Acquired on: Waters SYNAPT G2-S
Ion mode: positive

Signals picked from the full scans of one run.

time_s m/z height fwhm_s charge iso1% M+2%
515 282.279 1.4e3 23 - - -
515 360.361 1.1e3 16 - - -
515 100.510 7.3e2 92 - - -
515 273.166 5.7e2 56 - - -
515 201.073 3.7e2 41 - - -
515 136.049 2.5e2 43 - - -
515 119.958 2.4e2 53 - - -
518 124.965 1.6e3 124 - - -
518 428.372 1.2e3 23 - - -
518 379.244 8.8e2 16 - - -
518 105.034 7.4e2 23 - - -
518 401.152 6.7e2 45 - - -
518 165.992 6.5e2 56 - - -
518 360.366 4.9e2 36 - - -
522 149.023 2.5e3 25 - - -
522 357.261 2.1e3 12 - - -
522 395.237 1.5e3 15 1 31 -
522 473.308 1.4e3 25 - - -
522 361.235 7.9e2 15 - - -
522 311.126 4.0e2 97 - - -
522 121.029 3.9e2 28 - - -
526 277.214 1.4e3 23 - - -
526 279.193 9.7e2 28 - - -
526 215.890 3.3e2 92 - - -
526 311.200 2.9e2 23 - - -
526 121.102 1.7e2 28 - - -
530 317.118 1.4e3 21 - - -
530 508.385 7.9e2 23 1 27 -
530 126.960 7.2e2 116 - - -
530 319.225 3.7e2 45 - - -
530 141.068 2.0e2 32 - - -
530 393.259 1.6e2 25 - - -
535 193.132 3.8e2 116 - - -
535 284.817 3.1e2 16 - - -
538 103.956 8.0e2 60 - - -
538 453.286 4.2e2 48 - - -
543 313.214 2.5e3 15 - - -
543 291.229 1.6e3 15 - - -
543 133.064 1.4e3 124 - - -
543 228.233 7.8e2 60 - - -
